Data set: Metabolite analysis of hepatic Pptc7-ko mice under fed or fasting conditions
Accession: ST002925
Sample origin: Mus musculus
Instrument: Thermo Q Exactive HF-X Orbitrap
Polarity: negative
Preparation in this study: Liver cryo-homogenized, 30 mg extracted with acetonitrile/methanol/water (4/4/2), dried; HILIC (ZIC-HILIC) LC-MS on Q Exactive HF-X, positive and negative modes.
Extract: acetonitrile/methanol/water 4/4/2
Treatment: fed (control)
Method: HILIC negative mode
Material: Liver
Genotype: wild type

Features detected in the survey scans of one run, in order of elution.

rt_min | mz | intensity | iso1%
11.63 | 254.921 | 4.2e6 | -
11.63 | 235.913 | 3.8e6 | -
11.63 | 236.902 | 3.7e6 | -
11.63 | 236.910 | 2.6e6 | -
11.63 | 315.879 | 2.1e6 | 17
11.63 | 352.849 | 2.0e6 | 20
11.63 | 332.889 | 1.2e6 | -
11.63 | 152.001 | 1.0e6 | -
11.63 | 255.913 | 9.1e5 | -
11.63 | 275.872 | 8.4e5 | -
11.63 | 272.924 | 8.2e5 | -
11.63 | 402.995 | 7.4e5 | -
11.63 | 373.101 | 6.9e5 | -
11.63 | 197.894 | 6.8e5 | -
11.63 | 619.154 | 5.9e5 | -
11.63 | 579.027 | 5.4e5 | -
11.64 | 328.950 | 7.1e5 | -
11.64 | 474.031 | 6.1e5 | -
11.64 | 363.757 | 5.7e5 | -
11.64 | 663.636 | 5.0e5 | -
11.65 | 128.034 | 3.7e6 | -
11.65 | 452.049 | 7.6e5 | -
11.65 | 359.757 | 7.0e5 | -
11.65 | 381.042 | 6.6e5 | -
11.65 | 360.757 | 6.3e5 | -
11.65 | 571.983 | 5.4e5 | -
11.66 | 184.985 | 4.1e6 | -
11.66 | 510.027 | 3.6e6 | 17
11.66 | 165.040 | 2.5e6 | -
11.66 | 398.119 | 2.3e6 | 14
11.66 | 209.030 | 2.1e6 | -
11.66 | 299.101 | 2.1e6 | 11
11.66 | 573.219 | 1.9e6 | 27
11.66 | 611.175 | 1.3e6 | -
11.66 | 302.101 | 1.0e6 | -
11.66 | 430.060 | 9.4e5 | -
11.66 | 262.963 | 9.3e5 | -
11.66 | 361.757 | 8.6e5 | -
11.66 | 436.075 | 8.3e5 | -
11.66 | 287.100 | 7.2e5 | -
11.66 | 241.836 | 6.8e5 | -
11.66 | 315.753 | 6.6e5 | -
11.66 | 257.043 | 5.7e5 | -
11.66 | 689.152 | 5.0e5 | -
11.67 | 229.083 | 1.7e6 | -
11.67 | 236.988 | 1.5e6 | -
11.67 | 292.072 | 1.1e6 | -
11.67 | 168.042 | 1.0e6 | -
11.67 | 152.995 | 9.1e5 | -
11.67 | 159.964 | 6.9e5 | -
11.67 | 313.004 | 5.5e5 | -
11.68 | 147.029 | 2.2e6 | -
11.68 | 87.008 | 2.2e6 | -
11.68 | 146.045 | 2.0e6 | -
11.68 | 173.008 | 1.9e6 | 7
11.68 | 129.018 | 1.6e6 | -
11.68 | 132.029 | 1.5e6 | -
11.68 | 135.029 | 1.2e6 | -
11.68 | 188.962 | 9.8e5 | -
11.68 | 294.993 | 8.3e5 | -
11.68 | 212.962 | 7.3e5 | -
11.68 | 490.027 | 6.1e5 | -
11.68 | 137.986 | 5.5e5 | -
11.69 | 111.008 | 3.9e6 | 7
11.69 | 248.983 | 2.9e6 | -
11.69 | 127.000 | 6.6e5 | -
11.70 | 115.003 | 4.4e6 | 5
11.70 | 326.961 | 1.3e6 | -
11.70 | 205.035 | 8.6e5 | -
11.71 | 88.039 | 4.1e6 | 5
11.71 | 195.905 | 3.3e6 | 9
11.71 | 426.889 | 3.1e6 | 19
11.71 | 332.898 | 1.5e6 | -
11.71 | 192.911 | 1.3e6 | -
11.71 | 146.965 | 1.2e6 | -
11.71 | 203.067 | 1.2e6 | -
11.71 | 196.903 | 1.1e6 | -
11.71 | 266.940 | 5.6e5 | -
11.72 | 372.857 | 3.3e6 | 21
11.72 | 336.898 | 2.1e6 | 19
11.72 | 314.888 | 1.6e6 | -
11.72 | 504.867 | 9.4e5 | 29
11.72 | 262.953 | 6.9e5 | -
11.72 | 450.835 | 6.8e5 | 26
11.72 | 223.020 | 6.3e5 | -
11.72 | 432.823 | 6.1e5 | -
11.73 | 272.883 | 3.5e6 | -
11.73 | 101.023 | 2.9e6 | -
11.73 | 486.856 | 1.8e6 | 22
11.73 | 468.845 | 1.0e6 | -
11.73 | 273.883 | 8.0e5 | -
11.73 | 564.833 | 6.1e5 | 37
11.73 | 396.865 | 5.6e5 | -
11.73 | 582.844 | 5.2e5 | -
11.74 | 91.029 | 1.2e6 | -
11.74 | 130.956 | 7.5e5 | -
11.74 | 350.860 | 7.0e5 | 29
11.74 | 256.919 | 6.8e5 | -
11.75 | 210.931 | 2.5e6 | -
11.75 | 334.896 | 5.5e5 | -
11.75 | 442.017 | 5.0e5 | -
11.76 | 234.921 | 2.4e6 | -
11.76 | 337.000 | 2.4e6 | -
11.76 | 311.901 | 1.7e6 | -
11.76 | 286.912 | 1.6e6 | -
11.76 | 236.953 | 1.5e6 | 22
11.76 | 430.835 | 1.4e6 | 29
11.76 | 293.891 | 1.3e6 | -
11.76 | 414.977 | 1.1e6 | 20
11.76 | 554.123 | 1.0e6 | 25
11.76 | 288.909 | 8.4e5 | -
11.76 | 294.888 | 7.8e5 | -
11.76 | 114.935 | 6.7e5 | -
11.76 | 508.812 | 6.3e5 | 26
11.76 | 209.934 | 6.1e5 | -
11.76 | 335.902 | 5.2e5 | -
11.77 | 292.946 | 3.6e6 | -
11.77 | 391.908 | 2.7e6 | 23
11.77 | 314.930 | 1.6e6 | -
11.77 | 200.056 | 1.2e6 | 11
11.77 | 315.927 | 1.2e6 | -
11.77 | 230.529 | 1.2e6 | 19
11.77 | 237.950 | 1.0e6 | -
11.77 | 665.215 | 7.9e5 | 25
11.77 | 295.920 | 5.8e5 | -
11.78 | 469.885 | 5.0e5 | 30
11.79 | 76.969 | 5.9e5 | -
11.80 | 233.924 | 3.4e6 | -
11.80 | 428.026 | 3.3e6 | 12
11.80 | 487.100 | 2.5e6 | 14
11.80 | 547.121 | 1.7e6 | 22
11.80 | 585.077 | 6.8e5 | -
11.81 | 667.064 | 4.3e6 | 31
11.81 | 334.026 | 3.6e6 | 27
11.81 | 633.127 | 2.9e6 | 27
11.81 | 742.069 | 8.4e5 | 24
11.81 | 335.025 | 6.7e5 | 32
11.81 | 156.943 | 5.6e5 | -
11.81 | 304.724 | 5.2e5 | 24
11.82 | 233.978 | 1.1e6 | -
11.82 | 234.975 | 9.6e5 | -
11.82 | 705.020 | 8.7e5 | 27
11.82 | 155.946 | 8.4e5 | -
11.82 | 658.082 | 6.3e5 | 68
11.82 | 659.081 | 5.8e5 | 46
11.83 | 96.975 | 1.0e6 | -
11.83 | 272.089 | 9.9e5 | -
11.84 | 304.061 | 7.5e5 | -
11.85 | 316.059 | 3.1e6 | 25
11.85 | 671.085 | 8.2e5 | 24
11.86 | 687.057 | 3.4e6 | 23
11.86 | 325.045 | 2.5e6 | 22
11.86 | 335.037 | 2.3e6 | 26
11.86 | 725.013 | 1.6e6 | 27
11.86 | 344.022 | 1.2e6 | -
11.86 | 411.029 | 6.3e5 | -
11.86 | 709.040 | 5.7e5 | -
11.87 | 157.025 | 1.1e6 | -
11.87 | 85.003 | 7.1e5 | -
11.88 | 124.006 | 7.8e5 | -
11.90 | 292.924 | 8.2e5 | -
11.90 | 114.935 | 5.7e5 | -
11.91 | 157.472 | 7.6e5 | -
11.92 | 156.509 | 7.3e5 | -
11.94 | 466.889 | 1.8e6 | 19
11.94 | 330.879 | 1.3e6 | 8
11.94 | 428.878 | 7.2e5 | -
11.94 | 330.956 | 5.9e5 | -
11.94 | 192.957 | 5.1e5 | -
11.95 | 368.912 | 1.6e6 | 13
11.95 | 406.868 | 1.2e6 | 12
11.95 | 428.856 | 9.9e5 | -
11.95 | 156.887 | 7.2e5 | -
11.95 | 526.833 | 5.5e5 | -
11.95 | 308.891 | 5.5e5 | -
11.96 | 453.896 | 7.4e5 | 24
11.96 | 187.001 | 6.5e5 | -
11.96 | 686.811 | 5.9e5 | -
11.97 | 506.888 | 9.0e5 | 13
11.97 | 132.945 | 8.3e5 | -
11.97 | 252.039 | 7.3e5 | -
11.97 | 356.940 | 6.4e5 | -
11.97 | 552.896 | 5.5e5 | -
11.97 | 436.906 | 5.2e5 | -
11.98 | 646.876 | 3.3e6 | 14
11.98 | 532.925 | 2.9e6 | 17
11.98 | 270.935 | 2.1e6 | -
11.98 | 408.911 | 1.6e6 | -
11.98 | 630.902 | 1.2e6 | 19
11.98 | 310.934 | 1.2e6 | -
11.98 | 564.866 | 1.0e6 | 23
11.98 | 355.919 | 9.7e5 | -
11.98 | 744.853 | 9.3e5 | -
11.98 | 504.845 | 7.6e5 | 16
11.98 | 338.929 | 6.9e5 | -
11.98 | 602.822 | 6.8e5 | -
11.98 | 454.918 | 6.6e5 | -
11.98 | 662.843 | 6.2e5 | -
11.98 | 390.901 | 5.3e5 | -
11.99 | 139.975 | 2.4e6 | -
